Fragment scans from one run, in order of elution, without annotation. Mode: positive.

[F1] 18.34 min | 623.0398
# m/z (Th), Int.
269.940, 0.041
287.947, 0.053
289.943, 0.083
290.927, 0.056
291.940, 0.063
309.951, 0.052
329.960, 0.041
331.954, 0.132
333.951, 0.053
349.965, 0.053
351.959, 0.122
353.957, 0.058
373.965, 0.048
393.971, 0.227
395.968, 0.045
413.977, 0.154
415.972, 0.135
455.988, 0.201
457.984, 0.075
475.994, 0.236
477.989, 0.360
478.989, 0.042
540.007, 0.990
541.010, 0.106
558.017, 0.344
559.017, 0.041
623.031, 1.000

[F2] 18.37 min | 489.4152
# m/z (Th), Int.
96.090, 0.069
133.093, 0.088
139.045, 0.061
150.060, 0.056
150.089, 0.045
165.029, 0.063
166.084, 0.055
168.956, 0.056
168.982, 0.046
179.122, 0.051
181.083, 0.048
183.059, 0.057
185.012, 0.052
187.025, 0.065
188.998, 0.047
190.047, 0.059
191.953, 0.054
223.100, 0.048
228.978, 0.074
230.079, 0.058
271.164, 0.050
302.967, 0.052
311.077, 0.075
315.104, 0.051
321.126, 0.050
322.934, 0.055
333.030, 0.050
364.355, 0.058
367.182, 0.046
369.289, 0.049
426.364, 0.085
427.336, 0.087
444.349, 1.000
445.359, 0.160
446.342, 0.247
489.411, 0.264

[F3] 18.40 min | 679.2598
# m/z (Th), Int.
97.094, 0.051
337.103, 0.552
338.110, 0.133
365.137, 1.000
366.138, 0.224
367.138, 0.089

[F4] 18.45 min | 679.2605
# m/z (Th), Int.
337.104, 0.552
338.106, 0.079
365.137, 1.000
366.135, 0.279
367.144, 0.052
622.036, 0.041

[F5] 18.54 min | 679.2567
# m/z (Th), Int.
337.105, 0.593
338.113, 0.065
365.135, 1.000
366.140, 0.102
367.136, 0.137
617.414, 0.045
622.042, 0.047

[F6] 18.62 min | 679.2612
# m/z (Th), Int.
132.101, 0.045
337.105, 0.419
338.106, 0.124
365.135, 1.000
366.140, 0.200

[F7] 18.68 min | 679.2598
# m/z (Th), Int.
337.069, 0.054
337.106, 0.341
338.111, 0.093
365.134, 1.000
366.139, 0.194
367.143, 0.046
677.312, 0.042

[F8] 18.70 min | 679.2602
# m/z (Th), Int.
111.080, 0.050
134.094, 0.060
175.097, 0.048
175.146, 0.045
184.072, 0.045
193.115, 0.042
217.149, 0.040
237.106, 0.050
251.162, 0.059
285.144, 0.041
311.046, 0.050
335.228, 0.063
337.107, 0.802
338.105, 0.193
351.195, 0.050
364.185, 0.041
365.135, 1.000
366.139, 0.208
367.149, 0.081
413.985, 0.040
437.262, 0.043
577.247, 0.047
676.424, 0.059

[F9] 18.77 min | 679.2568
# m/z (Th), Int.
335.209, 0.050
337.105, 0.394
338.109, 0.043
365.136, 1.000
366.133, 0.108

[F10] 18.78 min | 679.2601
# m/z (Th), Int.
133.084, 0.081
168.105, 0.040
336.034, 0.049
337.103, 0.461
338.110, 0.133
364.259, 0.045
365.132, 1.000
366.133, 0.150
367.192, 0.042
543.316, 0.040

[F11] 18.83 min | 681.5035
# m/z (Th), Int.
133.084, 0.141
134.092, 0.051
137.131, 0.062
159.096, 0.053
177.112, 0.082
221.142, 0.103
223.092, 0.041
235.139, 0.041
253.295, 0.081
337.103, 0.594
338.107, 0.070
339.109, 0.040
365.136, 1.000
366.135, 0.238
367.137, 0.047
368.153, 0.050

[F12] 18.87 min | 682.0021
# m/z (Th), Int.
123.088, 0.059
133.083, 0.214
135.081, 0.062
144.081, 0.052
149.072, 0.043
165.024, 0.042
175.101, 0.071
177.110, 0.186
195.097, 0.048
219.121, 0.047
221.139, 0.058
237.115, 0.096
251.131, 0.063
291.122, 0.056
297.311, 0.051
309.185, 0.045
325.175, 0.069
337.103, 0.686
338.105, 0.108
338.151, 0.044
351.244, 0.047
365.137, 1.000
366.139, 0.337
367.179, 0.048
377.214, 0.083
385.369, 0.051
421.241, 0.059
447.385, 0.040

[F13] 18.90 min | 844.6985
# m/z (Th), Int.
111.117, 0.064
167.028, 0.064
209.084, 0.076
211.090, 0.071
216.062, 0.064
221.073, 0.056
245.223, 0.109
262.258, 0.109
268.154, 0.066
280.266, 0.230
281.133, 0.069
281.267, 0.162
291.160, 0.056
298.275, 0.085
337.107, 0.055
338.108, 0.055
357.152, 0.077
369.246, 0.062
372.992, 0.055
397.444, 0.068
402.336, 0.084
427.402, 0.056
461.335, 0.056
472.238, 0.065
485.102, 0.068
490.450, 0.063
646.613, 0.120
664.622, 1.000
665.625, 0.193
666.636, 0.097
682.637, 0.423
683.640, 0.176
684.638, 0.102
705.239, 0.058
809.454, 0.072
841.442, 0.089

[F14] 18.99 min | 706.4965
# m/z (Th), Int.
107.088, 0.098
117.092, 0.097
133.086, 1.000
134.091, 0.107
155.102, 0.106
161.125, 0.085
166.090, 0.229
169.081, 0.119
172.100, 0.103
177.112, 0.530
178.121, 0.148
187.100, 0.103
188.102, 0.396
210.116, 0.085
221.137, 0.291
253.287, 0.098
265.160, 0.122
266.163, 0.093
283.177, 0.201
327.209, 0.108
337.108, 0.095
341.338, 0.121
353.161, 0.087
353.209, 0.108
365.138, 0.423
366.137, 0.217
377.211, 0.169
385.365, 0.156
393.266, 0.094
421.238, 0.109
527.381, 0.092
528.427, 0.308
546.441, 0.095
703.512, 0.119
704.004, 0.103
704.488, 0.119

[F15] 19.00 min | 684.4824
# m/z (Th), Int.
102.070, 0.330
111.118, 0.232
123.042, 0.164
131.073, 0.219
133.087, 1.000
144.079, 0.629
161.119, 0.346
164.104, 0.256
166.093, 0.239
177.112, 0.784
178.118, 0.327
199.125, 0.474
203.122, 0.235
210.115, 0.522
211.098, 0.207
221.133, 0.207
222.131, 0.160
232.133, 0.238
265.173, 0.156
283.176, 0.453
295.118, 0.188
305.170, 0.154
337.109, 0.471
338.107, 0.149
339.108, 0.166
341.334, 0.196
365.135, 0.284
366.137, 0.196
377.210, 0.145
415.254, 0.185
419.224, 0.182
421.241, 0.188
629.342, 0.152
666.640, 0.166
681.264, 0.219
682.282, 0.323

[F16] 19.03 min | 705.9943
# m/z (Th), Int.
102.068, 0.120
117.093, 0.121
124.084, 0.092
127.151, 0.097
133.086, 1.000
134.088, 0.090
135.098, 0.139
144.075, 0.139
161.115, 0.172
166.089, 0.184
175.094, 0.075
177.080, 0.078
177.113, 0.656
178.115, 0.076
179.132, 0.146
188.103, 0.302
221.139, 0.372
223.151, 0.078
232.127, 0.069
265.162, 0.070
283.172, 0.114
292.236, 0.083
311.208, 0.084
327.195, 0.096
337.106, 0.070
341.342, 0.289
342.352, 0.082
365.135, 0.299
366.139, 0.106
377.218, 0.120
385.366, 0.114
413.288, 0.075
419.223, 0.067
421.247, 0.085
422.243, 0.099
528.427, 0.115

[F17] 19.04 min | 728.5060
# m/z (Th), Int.
133.087, 1.000
137.027, 0.144
142.087, 0.131
144.075, 0.289
146.098, 0.136
155.182, 0.236
166.092, 0.399
175.096, 0.383
177.109, 0.892
178.117, 0.129
181.084, 0.152
188.104, 0.501
210.117, 0.239
221.133, 0.202
222.137, 0.184
223.085, 0.156
237.119, 0.130
239.150, 0.197
253.294, 0.167
283.174, 0.141
309.188, 0.258
333.187, 0.222
337.101, 0.213
341.343, 0.172
353.209, 0.163
359.275, 0.133
359.291, 0.172
393.207, 0.129
421.239, 0.160
465.272, 0.141
511.160, 0.164
585.433, 0.122
657.360, 0.202
687.071, 0.129
726.044, 0.128
728.500, 0.376

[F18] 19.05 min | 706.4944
# m/z (Th), Int.
97.079, 0.085
127.149, 0.122
133.088, 1.000
144.082, 0.146
166.094, 0.217
175.097, 0.158
177.113, 0.993
178.119, 0.097
181.091, 0.083
188.107, 0.147
190.120, 0.115
210.116, 0.117
221.143, 0.198
239.150, 0.132
253.265, 0.083
254.151, 0.090
265.173, 0.108
283.183, 0.198
327.209, 0.180
337.102, 0.217
338.111, 0.088
341.335, 0.200
353.224, 0.081
365.135, 0.328
377.215, 0.152
395.201, 0.087
397.246, 0.079
403.379, 0.111
419.245, 0.079
420.230, 0.101
421.246, 0.191
485.344, 0.087
697.974, 0.115
701.351, 0.107
701.402, 0.100
706.490, 0.243

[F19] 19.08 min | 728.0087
# m/z (Th), Int.
117.090, 0.308
133.086, 1.000
134.089, 0.169
144.080, 0.141
155.096, 0.162
165.083, 0.147
166.089, 0.134
175.093, 0.116
177.111, 0.972
178.113, 0.180
188.102, 0.281
199.130, 0.188
203.127, 0.126
210.120, 0.341
221.136, 0.156
222.140, 0.146
232.133, 0.250
253.139, 0.111
262.249, 0.179
265.164, 0.210
267.186, 0.128
283.166, 0.116
309.194, 0.124
327.198, 0.139
331.172, 0.129
333.187, 0.327
341.341, 0.119
421.241, 0.162
430.288, 0.118
463.248, 0.112
499.350, 0.126
543.384, 0.112
593.357, 0.120
725.325, 0.179
725.444, 0.107
726.018, 0.172

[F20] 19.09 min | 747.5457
# m/z (Th), Int.
102.066, 0.079
111.004, 0.065
117.093, 0.074
133.085, 0.483
146.091, 0.079
152.063, 0.065
155.097, 0.091
163.100, 0.072
168.107, 0.073
169.193, 0.071
177.113, 1.000
178.109, 0.071
188.105, 0.131
197.113, 0.081
210.112, 0.072
221.142, 0.345
243.118, 0.068
265.161, 0.099
277.181, 0.074
298.323, 0.079
310.184, 0.065
317.716, 0.073
327.204, 0.138
337.106, 0.083
339.225, 0.072
341.340, 0.085
371.225, 0.083
385.362, 0.097
386.372, 0.081
401.225, 0.083
403.383, 0.085
437.221, 0.081
513.419, 0.069
710.409, 0.083
745.415, 0.157
747.543, 0.147

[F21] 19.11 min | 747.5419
# m/z (Th), Int.
117.091, 0.155
124.085, 0.204
133.087, 0.584
134.092, 0.077
144.077, 0.106
146.090, 0.089
155.099, 0.108
155.181, 0.083
161.121, 0.117
166.090, 0.250
177.113, 1.000
178.114, 0.101
188.104, 0.503
199.123, 0.150
220.966, 0.081
221.149, 0.244
257.155, 0.078
265.161, 0.148
276.156, 0.101
283.181, 0.231
321.233, 0.080
327.142, 0.090
333.199, 0.098
337.111, 0.189
338.107, 0.108
339.108, 0.092
341.341, 0.271
342.348, 0.083
353.215, 0.101
358.755, 0.081
359.274, 0.089
377.219, 0.174
378.216, 0.080
437.238, 0.082
503.302, 0.102
747.533, 0.171

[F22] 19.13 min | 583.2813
# m/z (Th), Int.
116.078, 0.248
123.042, 0.396
123.080, 0.317
135.080, 0.203
137.058, 0.245
195.100, 0.227
197.040, 0.193
207.140, 0.195
216.117, 0.198
220.953, 0.193
223.091, 0.280
235.132, 0.208
235.196, 0.288
237.145, 0.261
242.272, 0.201
250.149, 0.193
269.151, 0.248
271.115, 0.211
272.929, 0.201
273.135, 0.198
280.262, 0.195
305.152, 0.253
319.300, 0.216
325.171, 0.227
327.190, 0.269
337.104, 1.000
337.233, 0.230
366.177, 0.256
369.027, 0.201
380.176, 0.216
406.268, 0.277
407.022, 0.219
537.266, 0.681
558.011, 0.493
559.038, 0.456
575.344, 0.198

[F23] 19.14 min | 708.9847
# m/z (Th), Int.
98.105, 0.163
102.069, 0.228
123.081, 0.212
133.085, 0.929
134.087, 0.223
144.088, 0.203
163.149, 0.163
166.087, 0.292
177.094, 0.185
177.115, 0.393
184.077, 0.259
188.100, 0.278
191.104, 0.166
194.121, 0.182
199.122, 0.222
209.079, 0.250
210.120, 0.262
215.138, 0.209
221.136, 0.274
265.155, 0.255
283.177, 0.263
287.146, 0.185
298.177, 0.171
319.156, 0.168
335.195, 0.175
337.104, 0.442
337.179, 0.156
365.132, 1.000
366.146, 0.227
377.223, 0.402
395.160, 0.159
397.180, 0.203
421.246, 0.389
457.320, 0.156
706.483, 0.242
707.464, 0.168

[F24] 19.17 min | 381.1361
# m/z (Th), Int.
103.076, 0.167
126.088, 0.157
149.060, 0.172
164.113, 0.159
168.100, 0.193
181.085, 0.198
182.118, 0.165
193.081, 0.193
206.114, 0.230
207.118, 0.313
209.152, 0.172
214.802, 0.157
221.122, 0.152
223.103, 0.176
225.161, 0.365
226.151, 0.233
234.114, 0.500
235.146, 0.322
248.133, 0.161
251.132, 0.189
261.262, 0.200
263.177, 0.157
291.170, 0.900
292.167, 0.217
305.131, 0.170
307.016, 0.193
318.215, 0.213
322.208, 0.152
325.161, 0.165
333.313, 0.176
336.224, 1.000
337.226, 0.350
347.259, 0.146
352.136, 0.154
365.139, 0.148
379.224, 0.202

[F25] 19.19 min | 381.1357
# m/z (Th), Int.
112.078, 0.087
115.074, 0.054
119.089, 0.061
121.100, 0.063
139.041, 0.057
149.064, 0.054
151.035, 0.045
176.034, 0.064
178.075, 0.065
178.131, 0.059
180.136, 0.045
182.117, 0.073
185.153, 0.058
193.096, 0.049
195.102, 0.050
223.092, 0.063
234.113, 0.078
235.204, 0.045
260.141, 0.047
262.154, 0.056
291.170, 0.366
292.169, 0.058
293.187, 0.044
295.146, 0.043
296.179, 0.061
302.077, 0.051
306.225, 0.047
308.275, 0.059
319.202, 0.048
336.229, 0.184
337.225, 0.088
353.100, 0.063
378.275, 0.050
379.297, 0.045
381.131, 1.000

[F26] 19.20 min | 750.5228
# m/z (Th), Int.
97.103, 0.134
102.069, 0.111
117.090, 0.231
131.074, 0.094
133.087, 0.934
134.089, 0.163
144.084, 0.138
155.101, 0.123
166.089, 0.282
175.097, 0.149
177.113, 1.000
188.104, 0.279
199.129, 0.145
210.118, 0.107
221.145, 0.135
239.152, 0.092
245.144, 0.076
265.166, 0.089
283.171, 0.145
290.164, 0.078
297.316, 0.085
309.196, 0.131
333.189, 0.105
336.254, 0.105
337.108, 0.122
341.346, 0.140
377.214, 0.162
385.382, 0.088
422.243, 0.092
457.315, 0.091
485.356, 0.117
513.422, 0.092
747.535, 0.121
748.051, 0.168
748.527, 0.104
750.514, 0.225

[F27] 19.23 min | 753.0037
# m/z (Th), Int.
117.093, 0.218
133.086, 1.000
134.091, 0.464
146.093, 0.177
166.091, 0.743
175.097, 0.159
177.112, 0.898
178.116, 0.164
179.187, 0.179
188.104, 0.216
199.124, 0.254
210.114, 0.279
221.138, 0.306
243.123, 0.221
283.173, 0.315
327.202, 0.168
333.186, 0.213
337.103, 0.245
341.344, 0.254
375.202, 0.251
377.218, 0.658
421.254, 0.236
439.193, 0.239
443.291, 0.176
469.353, 0.201
500.380, 0.168
528.418, 0.161
657.388, 0.216
697.339, 0.251
702.405, 0.240
742.481, 0.264
745.437, 0.191
750.005, 0.354
750.503, 0.509
751.017, 0.448
751.443, 0.315

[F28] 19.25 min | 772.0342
# m/z (Th), Int.
117.092, 0.229
133.085, 1.000
134.090, 0.222
145.081, 0.121
155.102, 0.135
161.113, 0.092
166.090, 0.133
177.112, 0.757
178.114, 0.144
188.106, 0.159
203.125, 0.119
210.115, 0.212
219.121, 0.153
221.139, 0.355
232.132, 0.141
253.289, 0.141
265.162, 0.148
276.153, 0.105
283.173, 0.158
309.187, 0.104
333.191, 0.107
334.189, 0.096
336.752, 0.099
337.111, 0.162
341.340, 0.119
342.342, 0.093
353.223, 0.122
413.296, 0.143
457.314, 0.122
761.531, 0.112
763.523, 0.102
769.311, 0.418
769.546, 0.198
770.054, 0.109
770.311, 0.230
770.531, 0.127

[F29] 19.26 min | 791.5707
# m/z (Th), Int.
102.070, 0.087
117.090, 0.097
123.042, 0.077
133.085, 0.947
134.088, 0.077
135.101, 0.064
139.146, 0.086
166.091, 0.143
175.095, 0.090
177.112, 1.000
178.116, 0.116
188.099, 0.110
194.119, 0.090
196.169, 0.068
199.128, 0.232
221.137, 0.255
231.143, 0.082
243.151, 0.122
259.178, 0.064
283.178, 0.076
289.156, 0.159
327.194, 0.128
337.109, 0.076
349.191, 0.082
377.210, 0.230
378.218, 0.139
385.366, 0.139
386.366, 0.107
401.212, 0.091
421.242, 0.066
481.261, 0.096
529.354, 0.063
659.880, 0.064
785.524, 0.073
787.417, 0.094
789.575, 0.083

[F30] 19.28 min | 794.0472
# m/z (Th), Int.
108.083, 0.096
133.087, 1.000
134.094, 0.125
135.102, 0.089
141.162, 0.124
144.078, 0.241
153.052, 0.086
155.096, 0.130
155.180, 0.103
161.118, 0.120
166.092, 0.199
175.093, 0.152
177.113, 0.667
178.115, 0.263
188.103, 0.610
210.116, 0.230
221.135, 0.300
232.134, 0.152
265.159, 0.147
283.172, 0.162
314.250, 0.114
314.751, 0.088
336.259, 0.145
341.341, 0.170
377.217, 0.155
378.225, 0.083
421.243, 0.138
513.379, 0.119
523.275, 0.079
701.396, 0.129
783.057, 0.085
783.542, 0.094
789.437, 0.079
791.552, 0.333
792.051, 0.208
794.037, 0.421

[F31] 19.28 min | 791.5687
# m/z (Th), Int.
117.092, 0.101
131.071, 0.115
133.086, 1.000
134.089, 0.097
141.165, 0.100
144.077, 0.129
155.103, 0.090
161.115, 0.126
166.089, 0.240
169.191, 0.090
175.094, 0.157
177.113, 0.971
179.093, 0.116
190.121, 0.085
197.097, 0.098
199.127, 0.382
201.112, 0.136
210.119, 0.253
221.141, 0.306
253.286, 0.087
265.165, 0.120
289.172, 0.122
327.202, 0.115
334.194, 0.081
336.764, 0.098
337.098, 0.122
341.351, 0.084
353.214, 0.101
371.226, 0.084
377.212, 0.109
385.371, 0.260
421.236, 0.191
441.274, 0.095
789.428, 0.108
789.545, 0.112
791.579, 0.188

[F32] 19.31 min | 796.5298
# m/z (Th), Int.
118.101, 0.047
123.044, 0.053
133.086, 0.236
134.091, 0.055
144.081, 0.067
148.128, 0.047
160.888, 0.044
166.093, 0.093
175.037, 0.045
175.092, 0.055
177.110, 0.167
188.103, 0.165
210.127, 0.103
221.135, 0.046
239.151, 0.045
254.141, 0.049
283.180, 0.059
309.187, 0.049
314.251, 0.078
341.359, 0.052
365.145, 0.059
379.226, 0.058
385.372, 0.041
413.277, 0.044
437.227, 0.050
451.223, 0.082
481.229, 0.042
515.356, 0.052
551.297, 0.041
785.533, 0.050
789.442, 0.069
793.292, 0.042
793.455, 0.058
794.035, 0.121
794.532, 0.221
796.523, 1.000

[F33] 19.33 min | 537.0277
# m/z (Th), Int.
133.087, 0.809
177.114, 1.000
178.115, 0.323
181.082, 0.244
188.105, 0.701
193.085, 0.331
221.142, 0.348
254.150, 0.242
282.283, 0.521
283.281, 0.318
285.043, 0.219
293.126, 0.305
299.061, 0.440
299.307, 0.316
309.183, 0.236
333.187, 0.333
337.104, 0.496
344.242, 0.238
349.181, 0.251
375.202, 0.255
377.207, 0.416
421.241, 0.623
437.233, 0.251
507.274, 0.314
513.409, 0.258
535.286, 0.320
535.386, 0.394

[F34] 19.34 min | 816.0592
# m/z (Th), Int.
111.120, 0.172
131.034, 0.106
133.086, 1.000
144.080, 0.233
166.094, 0.096
175.092, 0.238
177.114, 0.600
188.103, 0.273
200.132, 0.086
210.117, 0.285
221.136, 0.604
231.133, 0.097
232.127, 0.234
243.158, 0.123
254.138, 0.111
283.169, 0.319
289.156, 0.091
314.245, 0.112
334.198, 0.094
341.340, 0.320
353.219, 0.112
354.319, 0.085
358.273, 0.094
375.198, 0.105
377.218, 0.157
380.289, 0.145
380.783, 0.087
385.367, 0.241
421.235, 0.133
469.361, 0.093
499.345, 0.091
805.069, 0.098
812.417, 0.122
813.393, 0.093
813.567, 0.163
814.077, 0.165

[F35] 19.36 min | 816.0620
# m/z (Th), Int.
117.092, 0.340
131.070, 0.248
133.085, 1.000
144.078, 0.272
146.091, 0.231
155.102, 0.176
166.089, 0.309
169.197, 0.123
175.096, 0.233
177.112, 0.971
188.106, 0.289
210.110, 0.335
219.121, 0.156
221.137, 0.496
232.127, 0.157
237.764, 0.127
254.149, 0.168
265.102, 0.222
265.161, 0.272
276.158, 0.343
297.314, 0.146
309.184, 0.127
314.242, 0.222
336.256, 0.173
338.103, 0.186
349.184, 0.163
377.215, 0.156
385.363, 0.287
681.381, 0.141
805.087, 0.177
805.575, 0.238
812.407, 0.282
813.579, 0.308
814.073, 0.238
814.556, 0.207
816.051, 0.389

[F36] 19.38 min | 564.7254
# m/z (Th), Int.
97.064, 0.111
133.088, 1.000
144.078, 0.156
177.110, 0.290
188.102, 0.194
193.085, 0.161
210.119, 0.239
221.145, 0.145
222.140, 0.126
251.121, 0.123
281.297, 0.131
282.278, 0.462
283.175, 0.373
299.301, 0.222
309.325, 0.191
310.308, 0.427
327.337, 0.373
328.341, 0.125
333.187, 0.163
337.109, 0.177
369.355, 0.462
370.350, 0.103
377.227, 0.144
421.248, 0.147
437.231, 0.111
463.243, 0.151
499.354, 0.123

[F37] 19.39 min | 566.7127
# m/z (Th), Int.
133.088, 0.493
144.075, 0.245
146.095, 0.169
177.111, 0.727
188.102, 0.120
210.117, 0.174
221.139, 0.358
253.107, 0.114
254.147, 0.090
267.154, 0.095
281.295, 0.175
282.278, 0.893
283.169, 0.093
283.283, 0.190
299.306, 0.272
309.334, 0.172
310.309, 1.000
311.311, 0.194
322.319, 0.120
323.138, 0.108
327.335, 0.202
333.195, 0.252
369.348, 0.555
376.213, 0.094
377.211, 0.101
378.214, 0.157
419.229, 0.165
455.338, 0.090
465.265, 0.151
499.366, 0.143

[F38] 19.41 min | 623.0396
# m/z (Th), Int.
125.993, 0.059
248.984, 0.041
269.937, 0.041
287.949, 0.068
289.948, 0.066
290.928, 0.054
331.952, 0.111
333.947, 0.043
337.106, 0.062
351.959, 0.065
353.954, 0.064
373.962, 0.062
393.973, 0.183
395.964, 0.049
413.975, 0.120
414.973, 0.052
415.972, 0.109
455.990, 0.194
457.988, 0.081
475.994, 0.210
477.988, 0.396
478.992, 0.052
540.006, 1.000
541.007, 0.165
558.019, 0.310
559.012, 0.045
623.032, 0.998

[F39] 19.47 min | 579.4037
# m/z (Th), Int.
102.066, 0.109
117.094, 0.177
124.080, 0.169
131.070, 0.153
132.857, 0.109
133.085, 1.000
134.090, 0.095
144.075, 0.117
164.103, 0.107
165.092, 0.112
166.088, 0.310
177.111, 0.691
178.119, 0.108
188.103, 0.458
195.123, 0.107
221.141, 0.192
253.144, 0.095
283.176, 0.129
327.203, 0.130
333.186, 0.290
337.103, 0.097
365.130, 0.095
377.217, 0.249
385.363, 0.093
393.208, 0.151
419.227, 0.138
421.238, 0.310
437.231, 0.180
458.302, 0.099
481.266, 0.097
579.406, 0.127

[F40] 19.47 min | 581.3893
# m/z (Th), Int.
133.087, 0.758
144.078, 0.156
166.090, 0.247
175.095, 0.366
177.112, 1.000
188.107, 0.202
199.097, 0.171
210.117, 0.256
221.140, 0.212
254.144, 0.148
283.178, 0.176
309.195, 0.176
317.207, 0.160
331.166, 0.141
333.192, 0.361
337.111, 0.236
375.214, 0.195
377.216, 0.401
421.239, 0.268
422.252, 0.135
457.322, 0.137
471.333, 0.266
481.267, 0.229
508.278, 0.131
525.299, 0.142
579.198, 0.178

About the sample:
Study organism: Colostethus panamansis
Acquired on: maXis
Study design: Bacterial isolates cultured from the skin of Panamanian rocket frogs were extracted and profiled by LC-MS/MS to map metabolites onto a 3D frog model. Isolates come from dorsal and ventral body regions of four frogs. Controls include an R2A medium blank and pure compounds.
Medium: R2A broth
Extract: ethyl acetate
Setting: dorsal skin
Project: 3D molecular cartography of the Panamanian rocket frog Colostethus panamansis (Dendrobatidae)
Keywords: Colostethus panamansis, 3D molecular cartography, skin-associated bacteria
